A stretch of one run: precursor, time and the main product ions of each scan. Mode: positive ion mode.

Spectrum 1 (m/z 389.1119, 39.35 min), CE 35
peak_mz | height
133.120 | 2
149.066 | 13
166.847 | 6
223.009 | 3
281.061 | 5
297.038 | 100
325.069 | 4
326.191 | 2
343.242 | 3
344.183 | 3
371.204 | 14

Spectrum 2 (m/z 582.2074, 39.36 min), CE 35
peak_mz | height
223.076 | 5
224.183 | 4
355.011 | 11
356.117 | 20
371.180 | 68
372.003 | 100
445.401 | 4
446.085 | 3
503.806 | 3
519.204 | 3
519.893 | 13
536.748 | 3
537.405 | 4
541.827 | 3
565.315 | 7

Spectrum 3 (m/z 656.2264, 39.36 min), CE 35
peak_mz | height
190.816 | 2
207.150 | 19
223.109 | 28
225.079 | 3
240.243 | 2
267.027 | 11
281.157 | 6
297.153 | 4
340.958 | 3
355.069 | 69
370.459 | 10
371.147 | 100
388.701 | 5
429.165 | 9
445.029 | 71
459.482 | 3
592.260 | 10
593.166 | 13
596.436 | 4
609.603 | 4
619.522 | 2
622.925 | 4
623.655 | 3
624.427 | 9
637.566 | 10
638.445 | 6

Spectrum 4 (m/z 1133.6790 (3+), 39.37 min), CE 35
peak_mz | height
753.665 | 38
797.245 | 100
816.631 | 10
825.536 | 51
826.277 | 18
875.131 | 21
931.525 | 10
987.967 | 27
988.647 | 25
1023.552 | 35
1024.250 | 18
1056.411 | 14
1080.352 | 35
1115.846 | 17
1169.202 | 13
1172.186 | 19
1240.222 | 33
1241.224 | 12
1293.163 | 13
1353.203 | 15
1424.414 | 15
1425.122 | 11
1537.215 | 17
1650.685 | 22
1749.582 | 35
1750.565 | 14
1806.373 | 36
1807.174 | 14

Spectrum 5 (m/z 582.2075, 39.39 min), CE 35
peak_mz | height
223.132 | 4
355.107 | 11
356.193 | 3
370.956 | 100
371.996 | 16
518.818 | 11
519.797 | 2
563.090 | 2

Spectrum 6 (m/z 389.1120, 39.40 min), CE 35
peak_mz | height
133.137 | 3
149.092 | 10
166.904 | 6
223.064 | 7
281.093 | 5
296.954 | 100
325.029 | 6
343.147 | 4
344.102 | 2
371.156 | 14

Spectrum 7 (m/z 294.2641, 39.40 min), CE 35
peak_mz | height
173.109 | 3
249.051 | 100
276.198 | 3

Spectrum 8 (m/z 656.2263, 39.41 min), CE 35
peak_mz | height
191.066 | 4
207.244 | 8
223.088 | 24
267.110 | 7
281.057 | 4
296.799 | 3
355.182 | 80
370.886 | 100
429.158 | 7
444.888 | 42
592.738 | 13
610.301 | 3
611.873 | 3
637.668 | 8
638.465 | 8

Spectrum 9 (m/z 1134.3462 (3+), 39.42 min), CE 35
peak_mz | height
753.695 | 62
796.969 | 100
797.607 | 28
816.682 | 21
825.418 | 50
826.103 | 28
875.112 | 38
931.709 | 80
988.162 | 62
988.896 | 25
1023.711 | 81
1056.205 | 28
1080.132 | 26
1080.812 | 21
1115.594 | 17
1172.472 | 27
1240.126 | 29
1353.279 | 30
1385.091 | 16
1424.429 | 34
1434.760 | 19
1537.514 | 38
1650.378 | 23
1748.967 | 25
1749.773 | 30
1806.349 | 39
1807.267 | 17
1894.485 | 25

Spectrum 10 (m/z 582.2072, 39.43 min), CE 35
peak_mz | height
207.152 | 2
223.152 | 3
281.108 | 2
297.059 | 2
355.065 | 13
356.133 | 3
370.974 | 100
371.944 | 16
518.842 | 12
519.838 | 3

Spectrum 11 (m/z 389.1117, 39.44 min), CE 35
peak_mz | height
133.154 | 4
149.025 | 13
151.121 | 2
166.796 | 8
223.122 | 6
281.019 | 3
297.025 | 100
307.034 | 3
325.239 | 8
344.073 | 4
347.940 | 3
370.947 | 21

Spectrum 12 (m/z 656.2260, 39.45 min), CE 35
peak_mz | height
191.071 | 4
207.125 | 11
223.152 | 21
267.024 | 15
281.170 | 5
297.114 | 2
341.118 | 3
355.130 | 59
371.011 | 100
388.650 | 2
429.120 | 2
444.974 | 29
592.540 | 23
623.444 | 3
624.303 | 4
638.057 | 3

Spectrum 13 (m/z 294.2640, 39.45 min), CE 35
peak_mz | height
249.053 | 100
276.317 | 3

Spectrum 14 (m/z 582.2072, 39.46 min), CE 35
peak_mz | height
223.131 | 3
224.149 | 2
354.996 | 10
356.033 | 18
371.030 | 74
372.073 | 100
445.867 | 2
491.470 | 2
519.749 | 23
537.598 | 3
565.148 | 8

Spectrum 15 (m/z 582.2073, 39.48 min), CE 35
peak_mz | height
223.182 | 4
355.139 | 12
370.923 | 100
372.053 | 16
444.844 | 2
518.774 | 11
519.833 | 3
536.135 | 2

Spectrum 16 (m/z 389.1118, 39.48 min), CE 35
peak_mz | height
133.113 | 2
149.171 | 9
166.941 | 5
223.027 | 6
296.988 | 100
324.970 | 5
326.248 | 2
343.137 | 5
370.359 | 5
371.188 | 17

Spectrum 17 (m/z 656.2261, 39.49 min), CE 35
peak_mz | height
207.184 | 16
223.080 | 17
267.060 | 6
281.166 | 4
285.095 | 4
297.020 | 3
354.987 | 49
371.047 | 100
389.140 | 3
428.874 | 9
445.000 | 39
592.460 | 17
593.280 | 3
596.305 | 2
609.138 | 5
610.375 | 4
637.220 | 8
638.395 | 6

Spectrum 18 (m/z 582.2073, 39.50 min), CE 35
peak_mz | height
223.143 | 4
287.208 | 2
296.997 | 3
298.033 | 2
355.099 | 11
356.068 | 19
370.956 | 50
371.918 | 100
519.074 | 4
519.967 | 15
537.273 | 3
564.756 | 2
565.559 | 5

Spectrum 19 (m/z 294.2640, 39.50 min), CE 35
peak_mz | height
173.204 | 3
249.136 | 100

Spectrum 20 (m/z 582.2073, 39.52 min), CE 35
peak_mz | height
223.100 | 5
355.056 | 9
356.142 | 2
370.963 | 100
372.029 | 16
518.737 | 9

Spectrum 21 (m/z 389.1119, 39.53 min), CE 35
peak_mz | height
133.084 | 3
149.076 | 9
150.964 | 3
166.799 | 9
223.020 | 6
281.272 | 4
296.987 | 100
325.193 | 6
343.131 | 5
344.015 | 3
370.140 | 2
371.078 | 19

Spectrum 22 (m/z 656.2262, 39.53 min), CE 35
peak_mz | height
191.142 | 3
207.104 | 16
223.131 | 19
267.146 | 11
281.065 | 6
297.077 | 4
355.099 | 50
370.934 | 100
429.056 | 9
444.949 | 39
592.356 | 11
593.008 | 8
624.206 | 3
637.476 | 8
638.549 | 4

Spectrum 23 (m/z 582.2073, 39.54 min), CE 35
peak_mz | height
207.023 | 3
208.180 | 2
223.102 | 4
224.168 | 3
282.172 | 3
354.798 | 7
356.032 | 25
370.971 | 64
372.022 | 100
519.872 | 23
536.886 | 7
565.131 | 11
568.557 | 2

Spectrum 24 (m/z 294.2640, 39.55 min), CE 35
peak_mz | height
249.149 | 100
276.236 | 2

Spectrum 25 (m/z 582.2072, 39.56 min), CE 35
peak_mz | height
223.158 | 4
355.065 | 11
356.221 | 3
371.013 | 100
372.062 | 13
518.778 | 11
519.936 | 3

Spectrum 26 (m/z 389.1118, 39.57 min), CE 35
peak_mz | height
133.123 | 3
149.051 | 11
166.950 | 5
223.136 | 4
281.222 | 3
297.002 | 100
325.289 | 7
342.995 | 6
344.064 | 3
371.187 | 14

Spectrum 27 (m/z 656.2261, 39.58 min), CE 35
peak_mz | height
207.170 | 16
223.074 | 21
267.079 | 7
281.202 | 4
284.914 | 2
297.018 | 5
340.889 | 3
355.139 | 64
370.938 | 100
388.466 | 2
428.940 | 3
444.924 | 35
592.604 | 29
595.335 | 2
596.439 | 3
619.107 | 2
620.815 | 3
623.621 | 2
637.124 | 4
638.621 | 4

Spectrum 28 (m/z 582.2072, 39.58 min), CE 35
peak_mz | height
207.163 | 2
223.118 | 8
355.056 | 9
356.129 | 17
371.055 | 68
372.062 | 100
491.482 | 3
519.241 | 4
519.964 | 13
537.192 | 4
565.252 | 11
568.356 | 4

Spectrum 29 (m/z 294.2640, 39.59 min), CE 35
peak_mz | height
249.090 | 100

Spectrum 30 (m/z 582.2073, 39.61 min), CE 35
peak_mz | height
223.126 | 3
355.032 | 11
356.230 | 2
370.967 | 100
371.956 | 14
518.796 | 11
565.383 | 2

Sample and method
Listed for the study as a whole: Physcomitrium patens, blank sample
Instrument: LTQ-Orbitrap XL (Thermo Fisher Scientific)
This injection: treatment: 34S treatment; tissue: gametophore; strain: Gransden; organism: Physcomitrium patens
Title: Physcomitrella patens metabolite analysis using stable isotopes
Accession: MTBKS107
